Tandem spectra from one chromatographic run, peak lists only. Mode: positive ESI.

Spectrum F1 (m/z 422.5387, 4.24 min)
m/z (Th)	98.9740	100.9887	112.9892	131.0008	149.0100	167.0250	245.9352	269.9348	287.9484	308.9935	331.9494	351.9549	373.9589	393.9662	395.9698	415.9695
I(rel)	10	6	16	100	58	11	5	6	7	6	5	6	7	9	8	6

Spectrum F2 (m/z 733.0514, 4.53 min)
m/z (Th)	131.0012	149.0120	167.0215	377.0157	602.0197	622.0288	623.0291	644.0128
I(rel)	37	36	10	51	18	99	12	100

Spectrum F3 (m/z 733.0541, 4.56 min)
m/z (Th)	115.0354	130.9988	149.0100	377.0177	386.0212	602.0236	622.0309	623.0342	641.0071	644.0094
I(rel)	16	46	30	50	12	17	100	24	11	96

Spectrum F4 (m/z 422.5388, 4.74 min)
m/z (Th)	98.9770	112.9907	131.0005	149.0113	167.0184	316.8970	331.9604	393.9693	413.9720	415.9756
I(rel)	11	16	100	66	10	6	6	7	10	12

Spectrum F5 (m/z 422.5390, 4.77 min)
m/z (Th)	98.9740	112.9906	131.0001	132.0059	149.0123	167.0183	269.9362	270.9751	288.9883	331.9521	333.9475	351.9589	373.9583	393.9725	413.9761	415.9666
I(rel)	10	10	100	7	63	10	7	8	6	6	7	6	8	7	12	7

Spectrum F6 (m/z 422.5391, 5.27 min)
m/z (Th)	58.9612	112.9903	131.0010	131.9980	149.0107	167.0227	222.9336	260.9992	269.9354	331.9514	351.9606	377.0155	393.9774	415.9675
I(rel)	6	18	100	6	59	11	7	7	10	8	6	10	9	8

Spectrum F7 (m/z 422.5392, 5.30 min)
m/z (Th)	82.9805	98.9739	112.9931	131.0000	149.0113	167.0217	223.0454	312.9398	393.9644	415.9696
I(rel)	11	9	12	100	61	15	8	10	8	9

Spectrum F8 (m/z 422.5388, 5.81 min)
m/z (Th)	98.9753	112.9907	131.0006	149.0112	167.0211	168.0018	289.9451	393.9650	415.9770
I(rel)	14	19	100	60	9	9	9	12	11

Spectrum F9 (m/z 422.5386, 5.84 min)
m/z (Th)	131.0006	149.0113	150.0134	167.0220	287.9436	289.9582	331.9573	351.9612	393.9699
I(rel)	100	62	13	16	10	11	11	13	14

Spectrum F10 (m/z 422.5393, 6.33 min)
m/z (Th)	98.9726	112.9884	131.0006	149.0093	153.0022	393.9748	413.9730
I(rel)	18	27	100	97	21	31	27

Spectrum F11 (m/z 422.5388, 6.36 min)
m/z (Th)	112.9916	131.0009	149.0102	286.9874	415.9795
I(rel)	19	100	72	15	19

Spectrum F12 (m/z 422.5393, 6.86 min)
m/z (Th)	131.0004	149.0125	167.0194	331.9583
I(rel)	100	66	23	19

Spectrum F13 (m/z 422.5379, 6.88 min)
m/z (Th)	112.9846	131.0006	149.0116	288.4797	297.4865	307.4927	310.4881	318.4919	376.5108
I(rel)	13	100	59	23	18	12	12	12	24

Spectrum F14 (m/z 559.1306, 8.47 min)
m/z (Th)	223.0612	224.0637	225.0577	226.0464	227.0387	267.9964	268.9994	281.0502	282.0485	283.0501	285.0045	287.0032	299.0619	300.0660	301.0623	355.0723	356.0673	357.0667	358.0681	373.0968	559.1319
I(rel)	5	3	4	2	2	2	1	2	1	1	1	2	1	1	3	1	2	4	2	1	100

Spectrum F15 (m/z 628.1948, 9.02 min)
m/z (Th)	149.0430	207.0334	223.0629	224.0653	225.0397	266.9973	281.0515	285.0091	297.0810	299.0610	300.0595	301.0587	341.0187	355.0696	356.0704	357.0652	359.0285	360.0310	371.1012	372.1037	373.0784	429.0894
I(rel)	7	5	43	8	12	13	16	25	9	41	7	6	5	100	25	15	19	6	19	9	6	9

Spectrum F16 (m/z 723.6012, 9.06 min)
m/z (Th)	184.0736	723.6023
I(rel)	1	100

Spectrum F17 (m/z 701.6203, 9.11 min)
m/z (Th)	131.0819	184.0727	355.2968	384.3242	385.3309	386.3415	401.3517	402.3576	665.5956	666.6013	667.6042
I(rel)	6	12	10	100	39	6	74	9	28	22	6

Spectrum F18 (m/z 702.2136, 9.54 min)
m/z (Th)	149.0462	223.0627	225.0417	266.9974	281.0508	285.0107	297.0820	299.0597	301.0571	341.0166	342.0185	355.0698	356.0690	357.0710	359.0300	360.0281	371.0974	384.3264	401.3456	429.0888	430.0945	445.1249
I(rel)	11	61	17	10	33	36	12	52	10	16	8	100	32	13	42	13	23	13	8	20	8	10

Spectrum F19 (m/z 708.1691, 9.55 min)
m/z (Th)	149.0426	184.0704	225.0548	299.0558	357.0690	358.0717	361.0219	381.3779	673.6614	674.6621	708.1681
I(rel)	7	6	7	6	12	8	6	7	17	7	100

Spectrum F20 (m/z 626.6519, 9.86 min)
m/z (Th)	190.8990	413.9865	478.9929	541.0064	542.0092	559.0156	623.0314	624.0329	625.0374
I(rel)	15	4	6	13	5	7	100	71	8

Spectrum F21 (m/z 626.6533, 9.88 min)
m/z (Th)	190.9002	414.9820	477.0029	477.9967	540.0087	541.0104	542.0028	622.0396	623.0311	624.0353	625.0334
I(rel)	5	4	4	5	7	11	5	4	100	71	9

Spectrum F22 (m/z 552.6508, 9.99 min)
m/z (Th)	550.6291
I(rel)	100

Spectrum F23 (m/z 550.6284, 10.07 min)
m/z (Th)	550.6281
I(rel)	100

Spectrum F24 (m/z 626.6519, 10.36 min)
m/z (Th)	190.9009	477.9891	478.9925	541.0104	542.0103	559.0256	622.0256	623.0323	624.0343	625.0339
I(rel)	13	5	5	12	9	7	6	100	72	11

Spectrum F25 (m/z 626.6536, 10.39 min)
m/z (Th)	190.9009	331.9494	476.9951	478.9831	541.0048	542.0148	559.0197	622.0347	623.0328	624.0356	625.0399
I(rel)	21	4	6	4	14	6	7	8	100	80	10

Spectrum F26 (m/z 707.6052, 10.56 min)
m/z (Th)	190.9005	707.6071
I(rel)	7	100

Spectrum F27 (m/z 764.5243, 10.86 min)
m/z (Th)	190.9003	438.2890	467.3115	525.3502	554.3676	737.4970	764.5257
I(rel)	5	5	5	6	6	3	100

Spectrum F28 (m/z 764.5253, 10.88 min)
m/z (Th)	158.9642	190.9042	380.2517	409.2711	409.7668	438.2854	447.2885	467.3072	467.8129	496.3341	496.8243	525.3530	525.8606	554.8824	584.4042	737.5077	764.5278
I(rel)	4	4	7	5	5	5	3	8	3	5	3	3	3	4	3	3	100

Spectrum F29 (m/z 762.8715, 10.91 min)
m/z (Th)	190.9022	331.2078	380.2540	409.2697	438.2883	438.7931	467.3105	496.3314	505.3406	621.4243	641.9382	737.5076
I(rel)	100	79	55	98	79	86	82	49	58	49	52	56

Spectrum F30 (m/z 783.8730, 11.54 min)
m/z (Th)	158.9648	216.9272	218.9226	226.9515	284.9096	380.7473	409.2680	467.3033	496.3250	525.3500	783.8721
I(rel)	8	6	5	10	5	4	7	7	7	6	100

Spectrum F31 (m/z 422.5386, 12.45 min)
m/z (Th)	98.9721	131.0015	149.0107	166.9838	373.9635	393.9696
I(rel)	18	94	100	18	17	30

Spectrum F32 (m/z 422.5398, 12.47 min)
m/z (Th)	112.9885	131.0009	149.0115	376.5101
I(rel)	14	100	31	16

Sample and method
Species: Mus musculus
Instrument: maXis
Study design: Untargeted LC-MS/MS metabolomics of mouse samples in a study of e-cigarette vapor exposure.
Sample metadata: method: C18 reversed-phase UHPLC, positive mode, maXis Impact; extract: methanol
Title: SEED - - E-cig
Accession: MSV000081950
